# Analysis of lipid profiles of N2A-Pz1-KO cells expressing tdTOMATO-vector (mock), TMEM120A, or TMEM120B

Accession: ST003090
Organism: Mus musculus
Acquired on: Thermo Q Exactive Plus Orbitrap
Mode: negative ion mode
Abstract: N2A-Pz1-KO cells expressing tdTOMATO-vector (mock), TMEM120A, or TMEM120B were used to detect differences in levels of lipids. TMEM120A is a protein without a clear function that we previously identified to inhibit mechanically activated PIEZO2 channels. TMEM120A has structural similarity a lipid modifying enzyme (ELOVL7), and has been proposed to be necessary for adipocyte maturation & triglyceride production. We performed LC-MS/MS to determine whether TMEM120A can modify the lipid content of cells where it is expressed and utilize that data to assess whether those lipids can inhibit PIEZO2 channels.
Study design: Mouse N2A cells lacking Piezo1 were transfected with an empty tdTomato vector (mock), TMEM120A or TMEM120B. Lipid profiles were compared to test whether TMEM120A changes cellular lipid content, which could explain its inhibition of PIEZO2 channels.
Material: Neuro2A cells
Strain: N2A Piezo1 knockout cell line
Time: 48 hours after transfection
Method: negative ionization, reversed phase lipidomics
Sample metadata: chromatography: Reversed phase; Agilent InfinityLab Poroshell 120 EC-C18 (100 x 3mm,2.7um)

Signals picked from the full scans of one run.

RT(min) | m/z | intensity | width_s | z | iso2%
17.14 | 890.8695 | 6.1e4 | 10 | - | -
17.15 | 204.0360 | 4.2e5 | 17 | - | -
17.15 | 830.8468 | 7.2e4 | 9 | - | -
17.16 | 906.8244 | 9.0e4 | 12 | - | -
17.16 | 255.2262 | 6.8e4 | 11 | - | -
17.21 | 958.9219 | 7.7e4 | 11 | 1 | -
17.22 | 931.8361 | 7.4e4 | 11 | 1 | -
17.22 | 242.2208 | 5.8e4 | 203 | - | -
17.23 | 452.0164 | 7.3e4 | 58 | - | -
17.27 | 201.0256 | 3.8e5 | 15 | - | -
17.30 | 429.0539 | 1.1e5 | 14 | - | -
17.31 | 286.0392 | 8.5e4 | 27 | - | -
17.32 | 283.2561 | 7.3e4 | 13 | - | -
17.42 | 286.0391 | 8.4e4 | 8 | - | -
17.43 | 204.0360 | 4.0e5 | 8 | 1 | -
17.43 | 1053.8880 | 1.2e5 | 10 | 1 | 31
17.43 | 213.1497 | 8.9e4 | 287 | - | -
17.46 | 871.9253 | 6.4e4 | 22 | 1 | -
17.46 | 283.2726 | 6.0e4 | 37 | - | -
17.48 | 368.2418 | 1.5e5 | 14 | - | -
17.48 | 341.2228 | 6.0e4 | 18 | - | -
17.49 | 859.8831 | 2.3e5 | 12 | - | -
17.49 | 429.0539 | 1.0e5 | 7 | - | -
17.49 | 327.1804 | 7.1e4 | 294 | - | -
17.51 | 242.1763 | 5.0e5 | 324 | - | -
17.51 | 204.0359 | 4.4e5 | 14 | - | -
17.51 | 918.8999 | 3.1e5 | 12 | - | -
17.51 | 427.2831 | 1.6e5 | 55 | 1 | -
17.51 | 399.2518 | 1.5e5 | 277 | 1 | -
17.51 | 286.0390 | 9.2e4 | 4 | - | -
17.51 | 894.8558 | 9.1e4 | 10 | 1 | 34
17.51 | 315.2541 | 6.8e4 | 177 | - | -
17.51 | 705.9219 | 6.3e4 | 69 | - | -
17.52 | 288.0307 | 4.8e5 | 491 | - | -
17.52 | 257.2399 | 1.6e5 | 255 | - | -
17.52 | 343.1241 | 1.5e5 | 364 | - | -
17.52 | 340.2105 | 1.2e5 | 16 | 1 | -
17.52 | 261.0669 | 5.7e4 | 12 | - | -
17.53 | 858.8798 | 3.2e5 | 12 | - | -
17.53 | 860.8864 | 7.0e4 | 10 | 1 | -
17.54 | 919.9032 | 2.1e5 | 12 | 1 | 13
17.54 | 207.0103 | 1.5e5 | 34 | - | -
17.56 | 315.0566 | 2.0e5 | 400 | - | -
17.56 | 243.1796 | 8.8e4 | 93 | - | -
17.56 | 286.0389 | 7.6e4 | 3 | - | -
17.57 | 201.0256 | 5.0e5 | 16 | - | -
17.57 | 239.1291 | 1.1e5 | 31 | - | -
17.57 | 270.2521 | 9.1e4 | 258 | - | -
17.57 | 550.9102 | 6.0e4 | 151 | - | -
17.58 | 255.2400 | 6.5e4 | 49 | - | -
17.59 | 297.2435 | 1.2e5 | 405 | - | -
17.59 | 921.8742 | 8.7e4 | 15 | 1 | -
17.61 | 342.0915 | 9.7e4 | 116 | - | -
17.63 | 479.3230 | 2.1e5 | 430 | - | -
17.65 | 286.0391 | 8.4e4 | 5 | - | -
17.65 | 283.2561 | 7.3e4 | 19 | - | -
17.68 | 283.2721 | 5.7e4 | 15 | - | -
17.69 | 286.0391 | 8.9e4 | 6 | - | -
17.72 | 271.2280 | 7.7e4 | 143 | - | -
17.72 | 255.2271 | 6.5e4 | 13 | - | -
17.78 | 283.2561 | 6.6e4 | 16 | - | -
17.79 | 343.0513 | 6.4e4 | 67 | - | -
17.81 | 201.0257 | 5.3e5 | 10 | - | -
17.82 | 255.2400 | 6.0e4 | 10 | - | -
17.89 | 278.1844 | 7.7e4 | 85 | - | -
17.90 | 283.2563 | 7.1e4 | 13 | - | -
17.93 | 298.1563 | 9.4e4 | 93 | - | -
17.93 | 255.2400 | 6.8e4 | 36 | - | -
17.94 | 204.0360 | 4.6e5 | 11 | - | -
17.94 | 269.2123 | 1.1e5 | 409 | - | -
17.94 | 255.2276 | 6.0e4 | 27 | - | -
17.94 | 283.2724 | 5.7e4 | 15 | - | -
17.95 | 344.0918 | 8.8e4 | 398 | - | -
17.96 | 283.2568 | 6.5e4 | 15 | - | -
17.97 | 201.0256 | 5.5e5 | 7 | - | -
17.97 | 286.0391 | 1.1e5 | 13 | - | -
18.00 | 255.2261 | 7.7e4 | 63 | - | -
18.06 | 239.1291 | 9.6e4 | 11 | - | -
18.10 | 286.0391 | 1.1e5 | 8 | - | -
18.14 | 204.0360 | 4.3e5 | 6 | - | -
18.18 | 283.2562 | 6.2e4 | 14 | - | -
18.21 | 239.1290 | 8.2e4 | 3 | - | -
18.23 | 417.2106 | 6.7e4 | 229 | - | -
18.27 | 204.0359 | 4.3e5 | 5 | 1 | -
18.27 | 286.0391 | 1.2e5 | 5 | - | -
18.30 | 239.1290 | 8.2e4 | 6 | - | -
18.30 | 389.2909 | 7.8e4 | 260 | - | -
18.30 | 283.2561 | 6.3e4 | 10 | - | -
18.35 | 239.1290 | 8.7e4 | 7 | - | -
18.36 | 204.0359 | 4.2e5 | 5 | - | -
18.39 | 286.0391 | 9.3e4 | 5 | - | -
18.39 | 283.2562 | 6.2e4 | 21 | - | -
18.44 | 286.0391 | 9.3e4 | 3 | - | -
18.48 | 204.0359 | 4.6e5 | 7 | - | -
18.50 | 239.1291 | 9.1e4 | 24 | - | -
18.54 | 286.0391 | 1.1e5 | 9 | - | -
18.54 | 341.0924 | 9.3e4 | 400 | - | -
18.55 | 283.2562 | 5.8e4 | 21 | - | -
18.56 | 204.0360 | 4.5e5 | 7 | - | -
18.56 | 326.1876 | 2.0e5 | 439 | - | -
18.69 | 204.0360 | 4.2e5 | 4 | - | -
18.89 | 467.2440 | 2.7e5 | 440 | - | -
18.90 | 286.0391 | 1.2e5 | 25 | - | -
18.93 | 285.2712 | 1.4e5 | 55 | - | -
18.94 | 239.1290 | 1.0e5 | 10 | - | -
18.96 | 204.0360 | 4.8e5 | 19 | - | -
18.96 | 487.0130 | 5.8e4 | 197 | - | -
18.97 | 255.2262 | 6.5e4 | 20 | - | -
18.98 | 283.2566 | 5.7e4 | 12 | - | -
19.03 | 366.2707 | 1.8e5 | 345 | - | -
19.07 | 286.0391 | 1.3e5 | 4 | - | -
19.07 | 345.9687 | 9.5e4 | 256 | - | -
19.09 | 283.2561 | 7.3e4 | 33 | - | -
19.15 | 204.0360 | 4.3e5 | 9 | - | -
19.18 | 239.1290 | 8.5e4 | 12 | - | -
19.21 | 255.2261 | 5.8e4 | 15 | - | -
19.22 | 393.1718 | 1.8e5 | 352 | - | -
19.23 | 405.0101 | 7.4e4 | 269 | - | -
19.28 | 239.1290 | 7.1e4 | 7 | - | -
19.30 | 204.0360 | 4.5e5 | 9 | - | -
19.30 | 241.2174 | 2.3e5 | 3 | - | -
19.34 | 286.0391 | 1.4e5 | 42 | - | -
19.36 | 239.0956 | 6.3e4 | 5 | - | -
19.44 | 255.2261 | 6.0e4 | 22 | - | -
19.46 | 407.1874 | 1.4e5 | 269 | - | -
19.49 | 204.0359 | 4.8e5 | 11 | - | -
19.49 | 241.2175 | 2.5e5 | 37 | - | -
19.49 | 239.1291 | 8.2e4 | 44 | - | -
19.63 | 204.0360 | 4.5e5 | 6 | - | -
19.69 | 410.1620 | 7.1e4 | 235 | - | -
19.70 | 283.2562 | 6.0e4 | 18 | - | -
19.81 | 255.2399 | 5.8e4 | 17 | - | -
19.84 | 204.0360 | 4.4e5 | 4 | 1 | -
19.86 | 286.0391 | 1.3e5 | 18 | - | -
19.95 | 285.2712 | 1.4e5 | 138 | - | -
20.04 | 421.2032 | 1.0e5 | 330 | - | -
20.05 | 392.9753 | 6.6e4 | 201 | - | -
20.06 | 204.0360 | 4.3e5 | 14 | - | -
20.07 | 241.2175 | 2.3e5 | 17 | - | -
20.11 | 341.9117 | 6.1e4 | 106 | - | -
20.12 | 204.0360 | 4.3e5 | 5 | - | -
20.12 | 239.1291 | 7.9e4 | 17 | - | -
20.18 | 509.2860 | 9.7e4 | 196 | - | -
20.21 | 204.0360 | 4.6e5 | 4 | - | -
20.21 | 400.9530 | 6.6e4 | 159 | - | -
20.25 | 204.0360 | 4.2e5 | 6 | - | -
20.26 | 241.2175 | 2.4e5 | 7 | - | -
20.27 | 511.0574 | 1.2e5 | 249 | - | -
20.27 | 345.0846 | 6.8e4 | 50 | - | -
20.35 | 204.0360 | 4.6e5 | 6 | - | -
20.35 | 427.9720 | 9.9e4 | 252 | - | -
20.37 | 239.1290 | 7.1e4 | 5 | - | -
20.40 | 286.0391 | 1.3e5 | 7 | - | -
20.43 | 379.1561 | 7.4e4 | 275 | - | -
20.45 | 204.0359 | 4.3e5 | 4 | - | -
20.46 | 241.2175 | 2.4e5 | 31 | - | -
20.48 | 239.1289 | 6.8e4 | 3 | - | -
20.51 | 204.0360 | 4.4e5 | 8 | - | -
20.54 | 257.2399 | 1.2e5 | 9 | - | -
20.57 | 396.1463 | 8.5e4 | 265 | - | -
20.57 | 344.9913 | 8.0e4 | 260 | - | -
20.58 | 286.0391 | 1.4e5 | 18 | - | -
20.61 | 257.2400 | 9.7e4 | 10 | - | -
20.64 | 239.1291 | 6.9e4 | 13 | - | -
20.70 | 432.0291 | 7.3e4 | 248 | - | -
20.75 | 429.0549 | 2.0e5 | 267 | - | -
20.75 | 239.1289 | 7.6e4 | 7 | - | -
20.75 | 255.2265 | 5.6e4 | 51 | - | -
20.77 | 283.2560 | 5.6e4 | 25 | - | -
20.78 | 257.2399 | 1.1e5 | 13 | - | -
20.82 | 363.2517 | 5.6e4 | 35 | - | -
20.83 | 286.0391 | 1.4e5 | 23 | - | -
20.87 | 239.1290 | 7.8e4 | 4 | - | -
20.93 | 241.2174 | 2.1e5 | 9 | - | -
20.94 | 288.0102 | 1.7e5 | 267 | - | -
20.97 | 430.0582 | 6.4e4 | 17 | - | -
20.98 | 342.9942 | 2.1e5 | 309 | 1 | -
21.03 | 424.9975 | 1.6e5 | 274 | - | -
21.04 | 447.2705 | 2.2e5 | 271 | - | -
21.08 | 271.0201 | 5.9e4 | 116 | - | -
21.13 | 241.2175 | 2.3e5 | 43 | - | -
21.13 | 509.9748 | 7.2e4 | 189 | - | -
21.15 | 315.0929 | 8.7e4 | 406 | - | -
21.21 | 255.2261 | 5.7e4 | 34 | - | -
21.25 | 260.9912 | 1.2e5 | 269 | - | -
21.26 | 204.0000 | 5.8e4 | 112 | - | -
21.30 | 454.9909 | 6.3e4 | 10 | - | -
21.31 | 257.2399 | 1.1e5 | 31 | - | -
21.32 | 204.0359 | 4.3e5 | 4 | 1 | -
21.35 | 348.0546 | 8.9e4 | 141 | - | -
21.37 | 368.0421 | 1.2e5 | 277 | - | -
21.38 | 204.0359 | 4.5e5 | 3 | - | -
21.42 | 365.9563 | 1.2e5 | 244 | - | -
21.42 | 481.2548 | 1.1e5 | 183 | - | -
21.48 | 419.2392 | 2.7e5 | 274 | - | -
21.48 | 529.2733 | 7.6e4 | 166 | - | -
21.50 | 219.0066 | 5.7e4 | 86 | - | -
21.51 | 347.1510 | 1.4e5 | 349 | - | -
21.54 | 239.1290 | 7.9e4 | 13 | - | -
21.55 | 448.2738 | 7.1e4 | 196 | - | -
